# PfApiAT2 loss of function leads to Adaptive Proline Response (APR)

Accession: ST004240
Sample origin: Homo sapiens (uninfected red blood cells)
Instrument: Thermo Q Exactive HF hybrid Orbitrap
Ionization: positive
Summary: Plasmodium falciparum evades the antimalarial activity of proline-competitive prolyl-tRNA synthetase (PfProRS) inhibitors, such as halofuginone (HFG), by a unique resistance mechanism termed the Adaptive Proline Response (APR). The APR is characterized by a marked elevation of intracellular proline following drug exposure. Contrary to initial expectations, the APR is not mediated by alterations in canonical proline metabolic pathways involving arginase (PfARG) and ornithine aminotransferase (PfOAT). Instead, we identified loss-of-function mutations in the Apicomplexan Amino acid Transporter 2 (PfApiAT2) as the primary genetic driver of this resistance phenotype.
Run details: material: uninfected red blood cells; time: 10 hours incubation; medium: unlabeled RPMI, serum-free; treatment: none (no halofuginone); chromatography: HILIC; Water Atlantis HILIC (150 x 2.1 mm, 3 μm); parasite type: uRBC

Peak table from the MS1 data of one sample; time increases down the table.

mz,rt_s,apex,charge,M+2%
89.842,396,6.1e5,-,-
89.616,396,3.7e5,-,-
86.071,396,3.6e5,-,-
88.288,396,2.7e5,-,-
796.582,396,1.6e6,1,-
772.619,396,1.4e6,1,-
115.063,396,1.3e6,-,-
89.729,396,4.5e5,-,-
291.044,396,3.7e5,-,-
474.357,396,3.6e5,1,-
771.606,397,7.3e5,-,-
244.075,397,5.7e5,-,-
90.289,398,2.7e5,-,-
783.629,398,2.7e5,-,-
86.949,398,1.9e6,-,-
87.062,398,1.8e6,-,-
87.061,398,7.8e5,-,-
195.640,398,2.6e5,-,-
87.175,398,9.1e5,-,-
102.128,398,1.2e6,-,-
798.595,398,4.6e5,1,-
85.398,398,3.7e5,-,-
87.734,398,3.4e5,-,-
756.587,398,2.7e5,1,-
108.081,398,2.7e5,-,-
452.373,399,1.9e6,1,-
146.092,399,6.3e5,-,-
87.397,399,1.1e6,-,-
276.101,399,8.4e5,-,-
84.508,399,3.6e5,-,-
87.286,399,8.4e5,-,-
87.175,399,2.0e6,-,-
87.510,399,1.9e6,-,-
87.623,399,9.9e5,-,-
87.509,399,7.9e5,-,-
87.734,399,4.7e5,-,-
87.397,400,1.8e6,-,-
140.143,400,1.6e6,1,-
450.357,400,1.6e6,1,-
84.283,400,4.4e5,-,-
196.648,400,2.9e5,-,-
74.096,400,1.6e6,-,-
754.536,400,4.2e5,-,-
770.566,400,3.3e5,1,-
774.597,401,2.3e6,1,11
84.619,401,1.5e6,-,-
102.128,401,1.7e6,1,-
84.506,401,1.5e6,-,-
774.634,402,8.7e5,1,-
102.128,402,1.4e6,-,-
84.731,402,3.2e5,-,-
84.620,403,2.0e6,-,-
84.394,403,1.8e6,-,-
190.144,403,3.1e5,-,-
184.073,403,1.9e6,1,-
189.640,403,6.2e5,-,-
189.891,403,2.6e5,-,-
428.361,403,4.6e5,-,-
764.603,404,6.3e5,-,-
414.357,404,9.9e5,1,-
81.393,404,2.7e5,-,-
209.092,404,2.4e5,-,-
744.552,404,2.5e6,1,-
746.567,404,1.6e6,1,-
102.128,404,1.3e6,-,-
718.573,404,9.8e5,1,-
81.616,404,7.8e5,-,-
82.955,404,2.5e5,-,-
81.617,405,2.0e6,-,-
754.533,405,4.2e5,-,-
748.581,405,1.4e6,1,-
81.729,405,1.1e6,-,-
81.728,405,4.2e5,-,-
81.394,405,3.2e5,-,-
690.541,405,2.6e5,1,-
426.347,406,6.1e5,-,-
104.107,406,3.1e5,-,-
412.341,406,3.0e5,1,-
81.618,406,2.7e6,-,-
793.616,406,1.6e6,1,12
380.255,406,5.5e5,-,-
768.549,406,2.9e5,2,-
735.598,406,2.6e5,-,-
755.537,406,2.5e5,-,-
720.552,406,1.8e6,1,9
617.179,406,4.6e5,-,-
382.271,406,3.9e5,-,-
798.562,406,2.7e5,-,-
752.518,406,2.6e5,-,-
166.086,407,2.3e6,-,-
114.066,407,2.0e6,-,-
164.092,407,7.1e5,-,-
104.107,407,4.3e5,-,-
186.212,407,2.5e5,-,-
616.175,407,1.2e6,-,-
423.329,407,4.7e5,-,-
120.081,407,1.5e6,-,-
83.060,407,4.5e5,-,-
128.143,407,3.5e5,-,-
704.521,407,2.6e5,1,-
231.116,407,5.3e5,-,-
422.325,408,1.4e6,-,-
128.131,408,6.2e5,-,-
728.519,408,4.8e5,1,-
101.071,408,2.0e6,-,-
83.060,408,5.4e5,-,-
274.085,408,3.9e5,1,-
72.081,408,2.6e5,-,-
121.084,408,3.6e5,-,-
692.557,408,2.7e5,-,-
186.213,409,3.3e5,-,-
398.326,409,2.3e6,1,-
174.014,409,9.1e5,1,-
186.218,409,5.9e5,-,-
184.090,409,2.6e5,-,-
104.107,409,4.1e5,-,-
184.170,409,3.3e5,-,-
125.090,409,2.8e5,-,-
430.375,410,2.6e5,-,-
386.326,410,9.6e5,1,-
371.326,410,7.0e5,-,-
214.100,410,2.9e5,-,-
276.101,410,2.7e5,-,-
369.084,410,2.5e5,-,-
147.076,410,2.7e6,-,-
776.578,410,6.2e5,1,17
774.563,411,7.2e5,1,-
285.334,411,4.1e5,-,-
186.230,411,2.5e5,-,-
221.092,411,5.9e5,1,-
149.060,411,5.5e5,1,-
188.068,411,3.9e5,1,-
131.049,411,3.7e5,-,-
173.130,411,2.4e6,-,-
210.050,411,1.4e6,1,-
678.505,411,4.7e5,1,-
103.054,411,2.7e5,-,-
127.125,412,1.5e6,-,-
196.118,412,3.4e5,-,-
301.284,412,4.8e5,-,-
101.071,413,2.3e6,-,-
284.331,413,2.0e6,-,-
335.313,413,1.9e6,-,-
218.100,413,1.1e6,1,-
157.110,413,3.2e5,1,-
139.131,413,1.5e6,-,-
116.107,414,2.9e5,-,-
114.066,414,9.6e5,-,-
104.107,414,6.1e5,-,-
370.294,414,4.8e5,1,10
288.289,414,3.4e5,-,-
564.358,414,3.2e5,-,-
174.149,414,3.2e5,1,-
138.122,414,2.9e5,-,-
136.075,415,8.6e5,-,-
87.055,415,4.1e5,-,-
202.216,416,1.7e6,-,-
83.060,416,9.5e5,-,-
104.107,416,6.5e5,-,-
118.086,416,4.7e5,-,-
121.101,416,4.7e5,1,-
164.092,416,4.4e5,-,-
75.100,416,5.9e5,-,-
112.112,416,2.5e5,-,-
121.101,417,5.2e5,1,-
230.140,417,4.7e5,-,-
226.045,417,1.3e6,1,-
129.139,417,1.2e6,-,-
123.044,417,4.0e5,-,-
136.075,417,2.0e6,1,-
83.060,417,9.2e5,1,-
102.128,417,8.7e5,-,-
72.081,417,3.8e5,-,-
119.049,417,3.7e5,1,-
204.063,417,2.9e5,1,-
368.279,418,4.1e5,1,-
267.145,418,3.7e5,1,-
214.100,418,2.5e5,-,-
200.085,418,2.0e6,-,-
406.131,418,2.9e5,1,-
163.133,418,1.2e6,-,-
365.277,418,4.6e5,1,-
130.086,418,2.4e5,-,-
247.166,419,4.0e5,-,-
186.230,419,3.4e5,-,-
88.087,419,3.3e5,-,-
343.295,419,9.5e5,1,-
158.154,419,5.4e5,1,-
188.228,419,4.0e5,-,-
204.226,420,4.1e5,-,-
308.127,420,9.0e5,1,-
118.065,420,7.0e5,-,-
226.951,420,4.4e5,-,-
186.213,420,3.1e5,-,-
186.213,420,2.8e5,-,-
90.977,421,3.6e5,-,-
90.519,422,3.2e5,-,-
398.340,422,4.3e5,2,-
306.133,422,2.6e5,-,-
344.279,422,2.4e5,-,-
90.519,422,5.7e5,-,-
90.091,422,5.0e5,-,-
90.518,422,2.4e5,-,-
150.127,423,3.3e5,1,-
678.468,424,3.3e5,-,-
116.082,424,2.7e5,-,-
184.073,424,1.9e6,-,-
90.408,424,1.5e6,-,-
90.184,424,1.1e6,-,-
90.520,424,7.6e5,-,-
90.407,424,6.8e5,-,-
90.296,424,5.3e5,-,-
90.183,424,5.0e5,-,-
214.085,425,4.8e5,-,-
799.667,425,1.7e6,-,-
87.293,426,2.8e5,-,-
797.651,426,5.2e5,1,-
87.100,427,1.1e6,-,-
312.120,427,4.3e5,1,-
784.639,427,8.1e5,-,-
291.141,427,6.4e5,-,-
122.081,427,4.0e5,-,-
789.673,427,3.6e5,1,-
329.142,427,3.4e5,-,-
147.076,427,1.5e6,1,-
83.060,428,4.5e5,1,-
771.635,428,2.6e5,1,-
783.636,428,1.5e6,-,-
781.618,428,4.0e5,1,-
268.072,428,3.8e5,1,-
104.082,428,3.2e5,-,-
192.159,428,9.3e5,1,-
759.634,429,1.1e6,1,13
757.620,429,2.4e6,1,-
780.605,429,2.8e5,-,-
214.081,429,3.1e5,-,-
214.079,429,3.1e5,-,-
186.214,429,2.7e5,-,-
83.060,429,5.6e5,-,-
72.081,430,2.5e5,-,-
755.599,430,2.4e5,-,-
118.123,430,4.3e5,1,-
186.214,430,3.0e5,-,-
779.602,430,4.9e5,-,-
203.223,430,2.4e6,-,-
228.097,431,3.6e5,1,-
194.022,431,1.0e6,-,-
75.100,432,2.0e6,1,-
104.053,432,1.2e6,-,-
83.060,432,4.8e5,-,-
672.420,432,3.8e5,1,-
292.132,432,8.1e5,-,-
650.438,432,1.1e6,1,9
666.433,432,3.0e5,-,-
728.575,433,6.2e5,-,-
186.218,433,3.8e5,-,-
81.288,433,3.0e5,-,-
753.585,434,1.7e6,1,-
163.133,434,1.1e6,-,-
706.588,434,2.0e6,1,5
751.570,434,1.7e6,1,-
81.064,434,3.2e5,-,-
329.142,434,3.9e5,1,-
276.101,434,3.2e5,-,-
78.173,435,6.2e5,-,-
278.116,435,1.3e6,1,4
260.123,435,5.7e5,1,-
78.172,435,8.0e5,-,-
80.616,435,2.6e5,-,-
717.589,436,1.9e6,1,12
739.571,436,5.1e5,-,-
715.573,436,2.7e5,1,-
124.112,436,2.6e5,-,-
741.528,437,4.3e5,-,-
80.616,437,7.5e5,-,-
206.103,437,3.7e5,1,-
80.615,437,3.1e5,-,-
78.285,437,2.0e6,-,-
90.977,437,1.4e6,-,-
78.284,437,8.2e5,-,-
677.557,437,3.8e5,-,-
78.397,437,3.6e5,-,-
175.891,437,2.8e5,-,-
78.173,438,1.8e6,-,-
125.000,438,2.9e5,-,-
685.563,438,2.4e5,1,-
343.285,438,1.3e6,2,-
726.056,438,1.0e6,-,-
80.616,439,9.9e5,-,-
80.728,439,3.9e5,-,-
794.044,439,3.1e5,-,-
759.546,439,2.7e5,2,-
77.950,439,4.2e5,-,-
312.040,439,2.9e5,-,-
691.564,439,2.8e5,-,-
88.170,439,2.4e5,-,-
442.260,440,2.6e5,2,-
285.099,440,2.8e5,-,-
675.541,440,1.5e6,1,-
791.526,440,1.0e6,1,-
104.107,440,2.0e6,-,-
711.539,440,1.9e6,1,9
779.526,441,5.8e5,1,-
123.092,441,5.7e5,-,-
90.973,441,3.4e5,-,-
306.192,441,4.1e5,-,-
158.957,441,3.9e5,-,-
226.960,441,1.1e6,-,-
90.973,441,4.4e5,-,-
766.514,442,5.5e5,-,-
158.969,442,5.4e5,-,-
90.973,442,6.0e5,-,-
210.052,442,1.1e6,1,-
583.249,442,2.4e5,-,-
765.511,443,1.3e6,-,-
132.003,443,8.5e5,-,-
160.968,443,7.5e5,-,-
636.879,443,5.6e5,-,-
473.088,443,3.8e5,-,-
271.132,443,3.5e5,-,-
85.649,443,3.3e5,-,-
270.123,443,2.6e5,-,-
737.357,443,7.6e5,-,-
237.074,443,6.8e5,-,-
669.370,443,2.5e5,2,-
736.856,444,2.3e6,-,-
185.115,444,1.4e6,-,-
668.869,444,1.1e6,1,-
70.540,444,5.9e5,-,-
78.095,444,4.6e5,-,-
85.649,444,4.0e5,-,-
93.203,444,3.3e5,-,-
304.058,444,3.1e5,-,-
100.757,444,2.6e5,-,-
771.350,445,7.7e5,-,-
295.941,445,5.8e5,-,-
737.858,445,3.4e5,-,-
296.943,445,2.3e5,-,-
277.098,445,4.5e5,-,-
203.223,445,9.3e5,-,-
238.067,445,3.0e5,-,-
74.096,445,1.1e6,-,-
362.907,445,2.8e5,-,-
102.128,446,1.7e6,-,-
226.963,446,1.4e6,-,-
703.363,446,4.7e5,-,-
129.139,447,3.0e5,-,-
220.167,447,2.9e5,-,-
158.958,447,5.9e5,-,-
226.929,447,2.4e5,-,-
90.981,448,3.4e5,-,-
146.092,448,2.3e5,-,-
90.980,448,6.1e5,-,-
669.493,448,2.8e5,-,-
288.216,448,2.5e5,-,-
90.974,449,3.2e5,-,-
146.165,449,1.9e6,-,-
202.180,449,3.2e5,-,-
80.948,450,2.9e5,-,-
222.098,450,4.9e5,-,-
181.025,451,2.3e5,-,-
72.081,451,2.5e6,-,-
144.982,451,1.1e6,-,-
126.137,451,8.8e5,-,-
216.922,451,8.5e5,-,-
83.060,451,7.5e5,-,-
186.230,451,2.4e5,-,-
146.165,451,1.6e6,-,-
114.128,451,5.2e5,-,-
104.107,451,1.3e6,-,-
132.102,451,6.7e5,-,-
186.213,451,3.3e5,-,-
114.092,451,2.5e5,-,-
126.137,452,2.2e6,-,-
286.201,452,4.0e5,1,-
144.982,452,1.0e6,-,-
104.107,452,1.4e6,-,-
230.037,453,6.1e5,-,-
285.334,453,3.1e5,-,-
142.948,453,8.7e5,-,-
501.987,453,3.9e5,1,-
433.999,453,3.7e5,1,-
366.012,453,3.1e5,-,-
703.572,453,2.5e5,1,-
196.169,454,1.1e6,-,-
83.060,454,6.8e5,-,-
369.098,454,5.8e5,-,-
301.110,454,3.0e5,-,-
309.160,454,2.9e5,1,-
306.074,454,1.9e6,1,2
377.148,454,5.8e5,1,-
171.149,454,3.8e5,-,-
238.087,454,3.3e5,-,-
157.097,454,2.6e5,1,-
125.130,455,2.5e5,-,-
184.108,455,5.7e5,1,-
244.129,455,3.8e5,1,-
186.229,455,2.7e5,-,-
214.100,455,2.7e5,-,-
199.144,455,1.3e6,-,-
